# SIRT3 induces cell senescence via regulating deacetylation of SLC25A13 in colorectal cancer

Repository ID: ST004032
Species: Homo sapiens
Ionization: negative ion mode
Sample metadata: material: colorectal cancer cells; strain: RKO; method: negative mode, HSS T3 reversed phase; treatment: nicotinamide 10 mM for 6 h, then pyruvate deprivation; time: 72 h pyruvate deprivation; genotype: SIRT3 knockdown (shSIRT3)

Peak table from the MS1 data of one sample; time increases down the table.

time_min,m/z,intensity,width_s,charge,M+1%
3.68,422.0856,5.7e5,20,-,-
3.68,406.9023,5.1e5,40,-,-
3.68,96.8364,4.7e5,7,-,-
3.68,307.8546,4.1e5,34,-,-
3.68,667.0608,3.3e5,13,-,-
3.68,243.1862,3.0e5,26,-,-
3.68,368.9298,2.7e5,17,-,-
3.68,164.0335,2.3e5,63,-,-
3.68,201.1116,1.9e5,5,-,-
3.69,447.1173,2.8e5,11,-,-
3.71,633.1241,1.1e6,19,1,26
3.71,348.8576,3.8e5,53,-,-
3.71,338.0651,3.5e5,14,-,-
3.71,445.9414,1.9e5,16,-,-
3.73,369.9223,1.5e6,41,1,14
3.73,664.0534,4.3e5,18,-,-
3.73,330.0595,3.6e5,15,-,-
3.73,635.0629,2.0e5,8,-,-
3.74,103.0381,9.0e5,27,-,-
3.74,257.8182,2.0e5,4,-,-
3.76,347.1079,2.9e5,13,-,-
3.78,132.8660,1.4e6,10,-,-
3.78,322.0698,2.6e5,12,-,-
3.79,665.0611,9.0e5,22,1,25
3.81,573.5581,2.0e5,11,-,-
3.82,188.9314,2.8e5,27,-,-
3.82,502.0886,2.7e5,30,-,-
3.84,147.0644,1.2e6,27,-,-
3.84,242.9412,3.8e5,25,-,-
3.84,401.9068,3.1e5,32,-,-
3.86,136.8613,4.8e5,52,-,-
3.86,418.0909,3.9e5,19,-,-
3.86,394.9444,2.7e5,11,-,-
3.86,411.9752,1.9e5,14,-,-
3.87,96.9677,2.1e6,7,-,-
3.87,101.0225,1.9e6,20,1,4
3.87,121.0276,1.8e6,72,-,-
3.87,91.0018,1.8e6,6,-,-
3.87,377.9542,1.3e6,42,-,-
3.87,391.1341,5.3e5,19,-,-
3.87,133.0487,4.4e5,24,-,-
3.87,141.0175,3.5e5,5,-,-
3.87,96.8369,2.7e5,7,-,-
3.87,257.0400,2.6e5,17,-,-
3.87,440.9620,1.9e5,9,-,-
3.89,140.0334,1.1e6,24,-,-
3.89,685.9709,5.6e5,15,-,-
3.89,100.0021,5.1e5,136,-,-
3.89,102.9549,4.5e5,41,-,-
3.89,148.0610,3.7e5,14,-,-
3.89,182.0441,3.3e5,23,-,-
3.89,363.9312,2.9e5,29,-,-
3.89,105.9339,2.7e5,5,-,-
3.89,90.9903,2.5e5,6,-,-
3.89,159.0281,2.4e5,11,-,-
3.89,400.9784,2.2e5,7,-,-
3.90,132.8659,1.9e6,10,-,-
3.90,134.0453,1.7e6,7,-,-
3.90,82.9522,8.7e5,41,-,-
3.90,346.9814,6.8e5,21,-,-
3.90,379.0356,6.1e5,38,-,-
3.90,384.9910,5.7e5,27,-,-
3.90,379.9513,4.3e5,43,-,-
3.90,372.1045,3.9e5,25,-,-
3.90,742.0647,3.8e5,41,-,-
3.90,191.8534,3.5e5,44,-,-
3.90,143.8632,2.6e5,12,-,-
3.90,487.9075,2.3e5,6,-,-
3.90,382.0487,2.0e5,5,-,-
3.92,134.8632,1.0e6,51,-,-
3.92,308.0609,6.6e5,29,-,-
3.92,293.0613,4.6e5,18,-,-
3.92,375.9573,3.8e5,23,-,-
3.92,289.0449,3.3e5,28,-,-
3.92,171.1008,3.2e5,18,-,-
3.92,279.0531,2.9e5,17,-,-
3.92,389.9935,2.8e5,18,-,-
3.92,369.0067,2.7e5,11,-,-
3.92,209.9175,2.3e5,7,-,-
3.92,104.9520,1.9e5,22,-,-
3.94,407.8959,1.3e6,39,1,16
3.94,367.0614,7.7e5,18,-,-
3.94,576.0175,7.5e5,20,1,27
3.94,365.9288,3.4e5,32,-,-
3.94,365.0456,3.4e5,16,-,-
3.94,303.0455,2.5e5,7,-,-
3.94,108.0436,2.1e5,10,-,-
3.94,388.9509,1.9e5,12,-,-
3.95,305.0612,1.5e6,19,-,-
3.95,277.0666,1.2e6,15,-,-
3.95,96.8354,5.4e5,6,-,-
3.95,246.0684,2.9e5,26,-,-
3.95,321.0562,2.1e5,15,-,-
3.95,687.9714,2.0e5,16,-,-
3.97,541.0443,1.2e6,16,1,19
3.97,243.0505,1.2e6,26,-,-
3.97,383.0565,7.7e5,26,-,-
3.97,289.0531,7.7e5,27,-,-
3.97,124.0385,6.4e5,57,-,-
3.97,243.0442,5.6e5,27,-,-
3.97,301.0193,4.8e5,26,-,-
3.97,377.1185,3.3e5,8,-,-
3.97,243.0812,3.0e5,18,-,-
3.97,279.0249,2.7e5,17,-,-
3.97,279.0635,2.4e5,13,-,-
3.97,358.0569,2.2e5,9,-,-
3.99,333.0926,2.3e6,24,1,15
3.99,101.0225,2.1e6,7,-,-
3.99,122.0228,1.6e6,372,-,-
3.99,547.1022,9.7e5,27,2,58
3.99,174.9543,8.0e5,274,-,-
3.99,144.0647,7.1e5,412,-,-
3.99,243.1832,5.9e5,20,-,-
3.99,331.0769,5.7e5,16,-,-
3.99,287.0506,4.7e5,15,-,-
3.99,84.9493,3.6e5,20,-,-
3.99,289.2248,2.9e5,18,-,-
3.99,306.0385,2.7e5,29,-,-
3.99,185.8640,2.5e5,66,-,-
3.99,172.0961,2.0e5,24,-,-
3.99,96.0072,1.9e5,5,-,-
3.99,609.0331,1.9e5,7,-,-
4.00,259.0559,2.1e6,19,1,13
4.00,127.0130,1.9e6,409,-,-
4.00,152.0334,1.6e6,25,-,-
4.00,487.1300,1.1e6,10,1,21
4.00,131.0331,1.1e6,74,-,-
4.00,334.0597,7.7e5,18,-,-
4.00,82.0279,7.6e5,18,-,-
4.00,373.9598,7.5e5,28,-,-
4.00,390.9914,7.3e5,26,-,-
4.00,123.0069,6.8e5,418,-,-
4.00,349.0511,3.5e5,19,-,-
4.00,378.9609,2.8e5,15,-,-
4.00,273.0355,2.5e5,14,-,-
4.00,145.0852,2.3e5,7,-,-
4.00,138.0542,1.9e5,6,-,-
4.00,333.9602,1.9e5,9,-,-
4.02,275.0509,2.1e6,18,1,10
4.02,327.0222,1.8e6,26,1,11
4.02,134.0453,1.8e6,13,-,-
4.02,357.0537,1.5e6,23,-,-
4.02,140.0334,1.2e6,11,-,-
4.02,319.0769,1.0e6,19,-,-
4.02,153.0286,4.1e5,20,-,-
4.02,573.0558,4.0e5,9,-,-
4.02,536.0461,3.9e5,5,-,-
4.02,385.9675,3.8e5,16,-,-
4.02,490.9158,3.7e5,18,-,-
4.02,455.9700,3.7e5,43,-,-
4.02,387.9937,3.5e5,24,-,-
4.02,241.0454,3.4e5,20,-,-
4.02,94.0279,3.3e5,31,-,-
4.02,563.0308,2.7e5,8,-,-
4.02,136.0385,2.6e5,8,-,-
4.02,347.0252,2.1e5,8,-,-
4.02,164.9255,2.0e5,19,-,-
4.03,388.9912,2.3e6,23,-,-
4.03,244.0581,1.6e6,24,-,-
4.03,424.5665,1.3e6,46,-,-
4.03,129.0174,1.0e6,114,-,-
4.03,334.9546,5.9e5,35,-,-
4.03,608.0282,4.9e5,17,-,-
4.03,538.0457,4.0e5,12,-,-
4.03,336.9535,3.1e5,15,-,-
4.03,280.0348,2.8e5,23,-,-
4.03,434.1398,2.0e5,11,-,-
4.03,488.9150,1.9e5,20,-,-
4.03,359.9878,1.9e5,6,-,-
4.05,332.9568,1.8e6,35,-,-
4.05,410.9728,9.7e5,35,-,-
4.05,385.9874,4.6e5,25,-,-
4.05,320.0609,4.6e5,20,-,-
4.05,392.9867,4.5e5,8,-,-
4.05,288.9044,2.9e5,14,-,-
4.05,603.0364,2.3e5,11,-,-
4.05,81.0201,2.1e5,16,-,-
4.07,96.8363,6.3e5,4,-,-
4.07,359.9758,3.9e5,27,-,-
4.07,405.9809,3.2e5,12,-,-
4.07,345.9896,2.1e5,11,-,-
4.08,533.9121,2.8e5,22,-,-
4.08,487.9074,2.0e5,6,-,-
4.08,93.0326,2.0e5,8,-,-
4.10,404.9732,4.2e5,42,-,-
4.17,101.0225,1.8e6,32,-,-
4.17,103.9183,9.3e5,15,-,-
4.18,320.0907,1.6e6,17,1,13
4.18,336.0856,9.7e5,19,1,13
4.18,346.0543,6.5e5,69,1,11
4.21,299.9177,2.5e5,70,-,-
4.21,312.0475,2.4e5,39,-,-
4.25,96.9677,2.4e6,25,-,-
4.25,195.8092,2.2e6,49,-,-
4.25,164.0560,1.9e6,7,-,-
4.25,199.8034,1.3e6,52,-,-
4.25,201.8004,2.9e5,46,-,-
4.27,205.8381,1.5e6,55,-,-
4.27,222.8284,3.3e5,58,-,-
4.27,172.8661,2.0e5,70,-,-
